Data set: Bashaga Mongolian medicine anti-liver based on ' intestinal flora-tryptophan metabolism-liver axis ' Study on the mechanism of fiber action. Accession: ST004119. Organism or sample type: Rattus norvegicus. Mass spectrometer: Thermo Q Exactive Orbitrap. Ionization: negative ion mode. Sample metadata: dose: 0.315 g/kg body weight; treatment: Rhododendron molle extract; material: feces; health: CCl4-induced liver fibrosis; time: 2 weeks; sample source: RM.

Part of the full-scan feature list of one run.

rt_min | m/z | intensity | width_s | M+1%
1.17 | 146.9601 | 5.8e5 | 17 | -
1.17 | 298.8833 | 5.4e5 | 10 | -
1.17 | 322.9164 | 5.4e5 | 13 | -
1.17 | 490.9000 | 5.4e5 | 8 | -
1.17 | 587.9058 | 4.8e5 | 8 | -
1.17 | 588.9031 | 4.8e5 | 8 | -
1.17 | 489.9163 | 4.3e5 | 8 | -
1.17 | 281.9171 | 4.2e5 | 10 | -
1.17 | 375.9341 | 3.7e5 | 8 | 36
1.17 | 270.9430 | 3.6e5 | 10 | -
1.17 | 512.9038 | 3.4e5 | 8 | -
1.17 | 429.9170 | 3.4e5 | 8 | -
1.17 | 491.9140 | 2.9e5 | 8 | -
1.17 | 412.8634 | 2.9e5 | 10 | -
1.17 | 376.9097 | 2.8e5 | 8 | -
1.17 | 490.9158 | 2.8e5 | 8 | -
1.17 | 616.8979 | 2.8e5 | 8 | -
1.17 | 234.9346 | 2.7e5 | 10 | -
1.17 | 534.8701 | 2.6e5 | 8 | -
1.17 | 216.9684 | 2.6e5 | 10 | -
1.17 | 280.9206 | 2.4e5 | 8 | -
1.17 | 630.8774 | 2.3e5 | 8 | -
1.17 | 378.9072 | 2.3e5 | 8 | -
1.17 | 307.9241 | 2.3e5 | 10 | -
1.17 | 428.8409 | 2.1e5 | 8 | -
1.17 | 518.9102 | 2.1e5 | 8 | -
1.17 | 299.8841 | 2.0e5 | 10 | -
1.17 | 406.9094 | 1.9e5 | 8 | -
1.17 | 266.9246 | 1.9e5 | 8 | -
1.17 | 413.8645 | 1.8e5 | 10 | -
1.17 | 384.9233 | 1.8e5 | 8 | -
1.17 | 590.9015 | 1.7e5 | 10 | -
1.17 | 492.9142 | 1.7e5 | 8 | -
1.17 | 460.8678 | 1.6e5 | 13 | -
1.17 | 147.9725 | 1.6e5 | 15 | -
1.17 | 548.8490 | 1.6e5 | 8 | -
1.17 | 310.9336 | 1.6e5 | 8 | -
1.17 | 236.9317 | 1.6e5 | 13 | -
1.17 | 361.8913 | 1.4e5 | 10 | -
1.17 | 405.8634 | 1.4e5 | 10 | -
1.17 | 414.8616 | 1.4e5 | 8 | -
1.17 | 228.9688 | 1.4e5 | 10 | -
1.17 | 422.9172 | 1.4e5 | 8 | -
1.17 | 444.9095 | 1.3e5 | 8 | -
1.17 | 330.9489 | 1.2e5 | 8 | -
1.17 | 200.9733 | 1.2e5 | 8 | -
1.17 | 377.9109 | 1.2e5 | 8 | -
1.17 | 392.8871 | 1.2e5 | 8 | -
1.17 | 430.9137 | 1.2e5 | 8 | -
1.17 | 271.9444 | 1.2e5 | 8 | -
1.17 | 232.9231 | 9.7e4 | 19 | -
1.21 | 164.9628 | 4.5e5 | 10 | -
1.21 | 148.9486 | 3.9e5 | 17 | -
1.21 | 293.9438 | 3.5e5 | 10 | -
1.21 | 148.9679 | 3.2e5 | 15 | -
1.21 | 458.8693 | 2.7e5 | 10 | -
1.21 | 150.9457 | 1.9e5 | 13 | -
1.21 | 165.9388 | 1.5e5 | 13 | -
1.21 | 293.9040 | 1.3e5 | 10 | -
1.21 | 251.9250 | 1.3e5 | 10 | -
1.21 | 300.9535 | 1.3e5 | 8 | -
1.21 | 256.9636 | 1.2e5 | 13 | -
1.21 | 292.9293 | 1.2e5 | 10 | -
1.21 | 501.8509 | 1.2e5 | 8 | -
1.21 | 303.9115 | 1.1e5 | 13 | -
1.21 | 324.9136 | 9.6e4 | 8 | -
1.21 | 370.9439 | 9.2e4 | 8 | -
1.21 | 318.8914 | 9.0e4 | 8 | -
1.21 | 186.9725 | 8.9e4 | 17 | -
1.21 | 549.8637 | 8.8e4 | 8 | -
1.21 | 385.9241 | 8.0e4 | 8 | -
1.21 | 505.8636 | 6.8e4 | 8 | -
1.21 | 120.9535 | 3.4e4 | 15 | -
1.24 | 390.0490 | 3.0e5 | 6 | 33
1.24 | 470.9037 | 2.9e5 | 8 | -
1.24 | 426.9312 | 2.6e5 | 8 | -
1.24 | 389.0361 | 2.1e5 | 6 | -
1.24 | 380.9257 | 1.7e5 | 8 | -
1.24 | 277.9032 | 1.6e5 | 15 | -
1.24 | 454.9261 | 1.5e5 | 10 | -
1.24 | 131.9775 | 1.4e5 | 15 | -
1.24 | 197.8888 | 1.2e5 | 21 | -
1.24 | 185.9030 | 6.6e4 | 17 | -
1.28 | 129.9351 | 6.3e5 | 9 | -
1.28 | 100.9322 | 6.2e5 | 9 | -
1.28 | 340.9460 | 6.0e5 | 11 | -
1.28 | 191.9453 | 5.8e5 | 21 | -
1.28 | 144.9223 | 5.5e5 | 11 | -
1.28 | 116.9196 | 5.2e5 | 13 | -
1.28 | 327.0658 | 4.4e5 | 6 | -
1.28 | 290.0205 | 4.1e5 | 6 | -
1.28 | 508.8691 | 3.2e5 | 9 | -
1.28 | 356.9224 | 3.1e5 | 6 | -
1.28 | 362.9402 | 2.6e5 | 11 | -
1.28 | 145.9297 | 2.4e5 | 9 | -
1.28 | 225.8967 | 2.4e5 | 9 | -
1.28 | 145.0971 | 2.1e5 | 9 | -
1.28 | 197.9015 | 2.1e5 | 15 | -
1.28 | 179.9353 | 2.0e5 | 11 | -
1.28 | 113.9249 | 1.8e5 | 15 | -
1.28 | 342.9430 | 1.5e5 | 13 | -
1.28 | 117.9178 | 1.5e5 | 9 | -
1.28 | 275.0560 | 1.4e5 | 9 | -
1.28 | 133.9224 | 1.2e5 | 9 | -
1.28 | 525.8609 | 1.2e5 | 13 | -
1.28 | 248.9591 | 1.2e5 | 13 | -
1.28 | 264.9341 | 1.2e5 | 11 | -
1.28 | 162.8923 | 8.1e4 | 11 | -
1.28 | 160.8917 | 7.4e4 | 6 | -
1.28 | 101.9323 | 7.3e4 | 13 | -
1.28 | 526.8423 | 7.3e4 | 13 | -
1.28 | 180.8987 | 6.6e4 | 36 | -
1.28 | 178.9480 | 6.2e4 | 15 | -
1.28 | 119.9062 | 5.4e4 | 26 | -
1.28 | 131.9856 | 3.3e4 | 15 | -
1.31 | 129.9745 | 4.5e5 | 9 | -
1.31 | 190.9276 | 3.6e5 | 13 | -
1.31 | 336.0530 | 2.8e5 | 7 | -
1.31 | 154.0611 | 2.0e5 | 15 | -
1.31 | 343.8923 | 1.6e5 | 9 | -
1.31 | 291.0288 | 8.7e4 | 11 | -
1.31 | 192.9281 | 8.5e4 | 11 | -
1.31 | 252.8905 | 8.0e4 | 9 | -
1.31 | 145.9226 | 4.3e4 | 9 | -
1.35 | 162.9389 | 2.2e5 | 13 | -
1.35 | 209.1401 | 1.3e5 | 11 | -
1.35 | 173.1035 | 8.3e4 | 9 | -
1.38 | 104.0340 | 1.8e5 | 7 | -
1.38 | 239.9027 | 1.8e5 | 11 | -
1.38 | 172.9570 | 7.7e4 | 11 | -
1.38 | 201.9054 | 5.9e4 | 11 | -
1.42 | 124.0061 | 6.2e5 | 11 | -
1.42 | 209.9484 | 5.4e5 | 7 | -
1.42 | 132.0290 | 3.9e5 | 11 | -
1.42 | 183.9124 | 2.0e5 | 9 | -
1.42 | 145.0607 | 1.4e5 | 9 | -
1.42 | 181.8967 | 1.1e5 | 13 | -
1.42 | 233.9703 | 9.8e4 | 9 | -
1.42 | 119.9457 | 8.8e4 | 9 | -
1.42 | 325.1073 | 8.6e4 | 11 | -
1.42 | 154.9463 | 7.6e4 | 9 | -
1.42 | 229.8737 | 6.8e4 | 11 | -
1.42 | 259.1198 | 6.1e4 | 11 | -
1.42 | 216.0441 | 5.5e4 | 9 | -
1.42 | 143.0451 | 5.4e4 | 9 | -
1.42 | 253.1303 | 4.4e4 | 11 | -
1.46 | 214.0480 | 5.9e5 | 11 | -
1.46 | 259.8159 | 5.6e5 | 6 | -
1.46 | 289.1404 | 5.4e5 | 11 | 13
1.46 | 118.0496 | 5.3e5 | 11 | -
1.46 | 241.0114 | 4.9e5 | 13 | 6
1.46 | 221.8418 | 4.9e5 | 6 | -
1.46 | 135.8936 | 4.0e5 | 17 | -
1.46 | 164.8350 | 3.7e5 | 9 | -
1.46 | 168.0267 | 2.6e5 | 9 | -
1.46 | 122.8929 | 2.6e5 | 17 | -
1.46 | 317.1463 | 2.5e5 | 13 | -
1.46 | 381.1082 | 2.4e5 | 13 | -
1.46 | 141.8669 | 2.3e5 | 19 | -
1.46 | 187.8601 | 2.1e5 | 19 | -
1.46 | 157.8617 | 2.1e5 | 15 | -
1.46 | 231.0228 | 2.1e5 | 9 | -
1.46 | 355.1177 | 2.0e5 | 13 | 19
1.46 | 194.9051 | 2.0e5 | 11 | -
1.46 | 204.0037 | 1.8e5 | 9 | -
1.46 | 132.8989 | 1.7e5 | 15 | -
1.46 | 390.1517 | 1.6e5 | 13 | -
1.46 | 189.8572 | 1.5e5 | 17 | -
1.46 | 143.8640 | 1.5e5 | 19 | -
1.46 | 261.9783 | 1.4e5 | 13 | -
1.46 | 137.8906 | 1.2e5 | 19 | -
1.46 | 214.0201 | 1.1e5 | 11 | -
1.46 | 258.8186 | 1.1e5 | 6 | -
1.46 | 154.8676 | 9.9e4 | 11 | -
1.46 | 260.1247 | 8.7e4 | 6 | -
1.46 | 307.1509 | 8.6e4 | 13 | -
1.46 | 275.1248 | 8.5e4 | 17 | -
1.46 | 177.8437 | 8.0e4 | 11 | -
1.46 | 321.0871 | 7.8e4 | 11 | -
1.46 | 202.0826 | 7.3e4 | 13 | -
1.46 | 222.0977 | 7.2e4 | 11 | -
1.46 | 334.1253 | 6.8e4 | 11 | -
1.46 | 175.0715 | 6.6e4 | 15 | -
1.46 | 208.0278 | 6.2e4 | 11 | -
1.46 | 156.8647 | 5.8e4 | 11 | -
1.46 | 164.9263 | 5.7e4 | 17 | -
1.46 | 274.1408 | 5.6e4 | 15 | -
1.46 | 259.1297 | 5.0e4 | 9 | -
1.46 | 263.0884 | 4.9e4 | 11 | -
1.49 | 424.0312 | 4.4e5 | 6 | -
1.49 | 245.9705 | 4.1e5 | 11 | -
1.49 | 339.8974 | 3.3e5 | 15 | -
1.49 | 267.9441 | 3.1e5 | 13 | -
1.49 | 346.0101 | 3.0e5 | 9 | -
1.49 | 341.8943 | 2.8e5 | 15 | -
1.49 | 183.9697 | 2.5e5 | 9 | -
1.49 | 333.9631 | 2.5e5 | 6 | -
1.49 | 225.0610 | 2.3e5 | 13 | -
1.49 | 196.0276 | 2.0e5 | 13 | -
1.49 | 125.8719 | 2.0e5 | 9 | -
1.49 | 205.8389 | 1.9e5 | 13 | -
1.49 | 236.0341 | 1.8e5 | 11 | -
1.49 | 143.0338 | 1.7e5 | 19 | -
1.49 | 102.0547 | 1.5e5 | 13 | -
1.49 | 231.0105 | 1.5e5 | 9 | -
1.49 | 255.0289 | 1.5e5 | 11 | -
1.49 | 306.9988 | 1.3e5 | 13 | -
1.49 | 217.9305 | 1.2e5 | 9 | -
1.49 | 246.9881 | 1.1e5 | 9 | -
1.49 | 237.9385 | 1.1e5 | 11 | -
1.49 | 168.0325 | 1.1e5 | 11 | -
1.49 | 123.9007 | 1.0e5 | 15 | -
1.49 | 157.0608 | 1.0e5 | 13 | -
1.49 | 232.0464 | 9.3e4 | 9 | -
1.49 | 299.9963 | 8.0e4 | 11 | -
1.49 | 319.9836 | 8.0e4 | 9 | -
1.49 | 315.9798 | 7.7e4 | 13 | -
1.49 | 272.0452 | 7.5e4 | 15 | -
1.49 | 333.0590 | 7.4e4 | 11 | -
1.49 | 343.1116 | 7.3e4 | 17 | -
1.49 | 186.0510 | 7.1e4 | 11 | -
1.49 | 286.0600 | 6.9e4 | 11 | -
1.49 | 235.0025 | 5.6e4 | 15 | -
1.49 | 234.0074 | 5.2e4 | 26 | -
1.49 | 232.0934 | 4.7e4 | 15 | -
1.49 | 286.9736 | 4.4e4 | 9 | -
1.49 | 112.9979 | 3.7e4 | 19 | -
1.53 | 185.0116 | 6.2e5 | 9 | -
1.53 | 182.9959 | 5.3e5 | 11 | -
1.53 | 193.0345 | 4.9e5 | 11 | -
1.53 | 225.0069 | 4.4e5 | 21 | 8
1.53 | 270.9587 | 4.4e5 | 13 | -
1.53 | 256.0494 | 3.3e5 | 9 | -
1.53 | 210.0070 | 3.2e5 | 11 | -
1.53 | 188.0014 | 2.6e5 | 11 | -
1.53 | 182.0119 | 2.6e5 | 11 | -
1.53 | 242.0513 | 2.2e5 | 11 | -
1.53 | 240.0179 | 2.1e5 | 13 | -
1.53 | 245.0334 | 1.8e5 | 9 | -
1.53 | 288.9525 | 1.8e5 | 13 | -
1.53 | 167.9962 | 1.7e5 | 9 | -
1.53 | 379.0203 | 1.7e5 | 9 | -
1.53 | 375.0604 | 1.6e5 | 9 | -
1.53 | 212.0125 | 1.6e5 | 6 | -
1.53 | 277.9727 | 1.6e5 | 15 | -
1.53 | 262.9606 | 1.5e5 | 13 | -
1.53 | 394.0202 | 1.5e5 | 9 | -
1.53 | 162.0761 | 1.5e5 | 11 | -
1.53 | 272.0079 | 1.4e5 | 11 | -
1.53 | 215.0226 | 1.4e5 | 9 | -
1.53 | 446.1775 | 1.3e5 | 9 | -
1.53 | 259.0127 | 1.3e5 | 11 | -
1.53 | 323.9781 | 1.3e5 | 15 | -
1.53 | 302.0548 | 1.3e5 | 9 | -
1.53 | 321.9625 | 1.2e5 | 13 | -
1.53 | 150.9695 | 1.1e5 | 15 | -
1.53 | 168.9802 | 1.1e5 | 13 | -
1.53 | 324.0934 | 1.1e5 | 9 | -
1.53 | 240.0543 | 1.1e5 | 13 | -
1.53 | 223.0025 | 1.1e5 | 9 | -
1.53 | 276.0293 | 9.9e4 | 11 | -
1.53 | 229.9978 | 9.9e4 | 13 | -
1.53 | 343.1235 | 9.5e4 | 9 | -
1.53 | 273.1455 | 9.5e4 | 11 | -
1.53 | 210.0434 | 9.0e4 | 11 | -
1.53 | 211.0011 | 9.0e4 | 11 | -
1.53 | 201.9803 | 8.7e4 | 13 | -
1.53 | 258.9781 | 8.0e4 | 11 | -
1.53 | 122.9745 | 7.9e4 | 11 | -
1.53 | 122.0234 | 7.9e4 | 9 | -
1.53 | 342.1304 | 7.8e4 | 13 | -
1.53 | 181.0708 | 7.3e4 | 13 | -
1.53 | 469.0512 | 7.0e4 | 11 | -
1.53 | 270.0288 | 6.8e4 | 15 | -
1.53 | 270.0653 | 6.2e4 | 17 | -
1.53 | 200.9723 | 6.2e4 | 11 | -
1.53 | 199.0717 | 6.1e4 | 19 | -
1.53 | 297.9694 | 6.1e4 | 13 | -
1.53 | 316.0704 | 5.9e4 | 11 | -
1.53 | 412.0307 | 5.8e4 | 9 | -
1.53 | 272.0618 | 5.8e4 | 9 | -
1.53 | 229.0382 | 5.6e4 | 15 | -
1.53 | 148.9086 | 4.8e4 | 11 | -
1.53 | 296.9243 | 4.8e4 | 9 | -
1.53 | 449.0964 | 4.4e4 | 9 | -
1.53 | 176.0344 | 4.3e4 | 41 | -
1.53 | 154.0168 | 4.1e4 | 13 | -
1.53 | 280.1038 | 3.9e4 | 21 | -
1.53 | 247.9702 | 3.4e4 | 13 | -
1.53 | 214.0327 | 3.4e4 | 9 | -
1.56 | 199.0273 | 5.2e5 | 11 | -
1.56 | 113.0231 | 4.0e5 | 15 | -
1.56 | 170.9959 | 3.4e5 | 6 | -
1.56 | 178.0711 | 3.0e5 | 11 | -
1.56 | 180.0326 | 2.5e5 | 11 | -
1.56 | 195.0073 | 2.3e5 | 11 | -
1.56 | 248.9705 | 2.2e5 | 11 | -
1.56 | 221.0772 | 2.2e5 | 9 | -
1.56 | 253.0133 | 1.6e5 | 19 | -
1.56 | 204.0870 | 1.5e5 | 26 | -
1.56 | 274.0133 | 1.5e5 | 11 | -
1.56 | 374.0843 | 1.4e5 | 11 | -
1.56 | 303.9523 | 1.2e5 | 9 | -
1.56 | 286.9533 | 1.1e5 | 15 | -
1.56 | 210.9911 | 1.1e5 | 9 | -
1.56 | 347.0749 | 1.1e5 | 9 | -
1.56 | 364.0100 | 9.6e4 | 9 | -
1.56 | 175.0238 | 9.5e4 | 19 | -
1.56 | 349.0096 | 9.5e4 | 9 | -
1.56 | 242.0336 | 8.3e4 | 13 | -
1.56 | 164.0376 | 8.0e4 | 11 | -
1.56 | 187.0715 | 7.2e4 | 13 | -
1.56 | 152.0011 | 6.8e4 | 19 | -
1.56 | 400.1467 | 6.4e4 | 15 | -
1.56 | 257.0335 | 5.8e4 | 11 | -
1.56 | 209.0228 | 5.7e4 | 11 | -
1.56 | 206.9962 | 5.3e4 | 15 | -
1.56 | 264.9609 | 5.3e4 | 11 | -
1.56 | 242.0761 | 5.1e4 | 17 | -
1.56 | 294.9629 | 5.1e4 | 9 | -
1.56 | 250.0930 | 4.9e4 | 28 | -
1.56 | 217.8534 | 4.9e4 | 17 | -
1.56 | 273.0289 | 4.6e4 | 15 | -
1.56 | 130.0496 | 4.4e4 | 11 | -
1.56 | 238.8335 | 3.8e4 | 9 | -
1.56 | 320.0184 | 3.7e4 | 9 | -
1.56 | 228.0620 | 3.5e4 | 13 | -
1.60 | 149.0444 | 4.8e5 | 15 | -
1.60 | 224.8263 | 3.4e5 | 15 | -
1.60 | 247.9622 | 3.2e5 | 13 | -
1.60 | 222.8293 | 3.2e5 | 13 | -
1.60 | 195.0502 | 3.1e5 | 13 | -
1.60 | 237.9332 | 2.9e5 | 11 | -
1.60 | 131.0337 | 2.9e5 | 15 | -
1.60 | 126.9038 | 2.7e5 | 9 | -
1.60 | 309.8868 | 2.5e5 | 9 | -
1.60 | 311.8840 | 2.3e5 | 9 | -
1.60 | 171.9455 | 1.5e5 | 15 | -
1.60 | 201.9198 | 1.4e5 | 17 | -
1.60 | 277.9043 | 1.3e5 | 9 | -
1.60 | 267.0292 | 9.7e4 | 13 | -
1.60 | 157.0356 | 9.4e4 | 6 | -
1.60 | 221.0232 | 8.9e4 | 21 | -
1.60 | 231.9675 | 8.6e4 | 11 | -
1.60 | 219.0616 | 8.6e4 | 9 | -
1.60 | 170.0449 | 8.4e4 | 17 | -
1.60 | 285.0285 | 7.8e4 | 15 | -
1.60 | 212.0227 | 7.1e4 | 19 | -
1.60 | 293.9678 | 6.9e4 | 13 | -
1.60 | 152.9947 | 6.7e4 | 11 | -
1.60 | 225.0181 | 6.3e4 | 17 | -
1.60 | 283.9390 | 3.9e4 | 9 | -
1.60 | 299.9852 | 3.7e4 | 17 | -
1.60 | 189.0872 | 3.6e4 | 24 | -
1.63 | 179.0010 | 3.8e5 | 9 | -
1.63 | 516.2044 | 1.9e5 | 9 | -
1.63 | 488.1617 | 1.6e5 | 11 | -
1.63 | 380.9241 | 1.6e5 | 9 | -
1.63 | 382.9209 | 1.5e5 | 15 | -
1.63 | 321.1300 | 1.4e5 | 13 | -
1.63 | 255.0178 | 1.2e5 | 17 | -
1.63 | 283.0612 | 9.2e4 | 19 | -
1.63 | 179.9963 | 8.5e4 | 11 | -
1.63 | 264.9525 | 7.6e4 | 13 | -
1.63 | 146.0811 | 7.2e4 | 17 | -
1.63 | 176.0918 | 6.6e4 | 19 | -
1.63 | 237.0611 | 6.6e4 | 17 | -
1.63 | 233.0775 | 6.1e4 | 15 | -
1.63 | 207.0074 | 6.0e4 | 13 | -
1.63 | 336.1676 | 5.7e4 | 9 | -
1.63 | 246.1092 | 5.1e4 | 13 | -
1.63 | 195.9913 | 5.0e4 | 11 | -
1.63 | 112.9843 | 4.4e4 | 64 | -
1.63 | 355.0880 | 3.6e4 | 13 | -
1.63 | 144.0655 | 3.6e4 | 9 | -
1.67 | 188.9967 | 6.2e5 | 9 | -
1.67 | 159.0764 | 4.7e5 | 9 | -
1.67 | 220.0821 | 4.5e5 | 11 | -
1.67 | 209.0118 | 4.4e5 | 13 | -
1.67 | 101.0230 | 4.4e5 | 17 | -
1.67 | 221.0661 | 4.0e5 | 11 | -
1.67 | 484.0155 | 3.4e5 | 9 | -
1.67 | 459.0445 | 3.2e5 | 9 | -
1.67 | 237.0182 | 2.7e5 | 17 | -
1.67 | 441.0335 | 2.2e5 | 9 | -
1.67 | 344.9470 | 1.8e5 | 11 | -
1.67 | 173.0558 | 1.6e5 | 13 | -
1.67 | 431.1041 | 1.6e5 | 9 | -
1.67 | 440.0255 | 1.4e5 | 11 | -
1.67 | 300.0394 | 1.4e5 | 13 | -
1.67 | 281.0876 | 1.4e5 | 13 | -
1.67 | 263.0772 | 1.3e5 | 13 | -
1.67 | 284.9471 | 1.3e5 | 6 | -
1.67 | 176.9966 | 1.2e5 | 9 | -
1.67 | 205.0282 | 1.2e5 | 11 | -
1.67 | 439.0753 | 1.1e5 | 11 | -
1.67 | 346.9442 | 1.1e5 | 11 | -
1.67 | 320.0078 | 1.1e5 | 13 | -
1.67 | 362.9894 | 1.0e5 | 11 | -
1.67 | 222.0072 | 9.7e4 | 13 | -
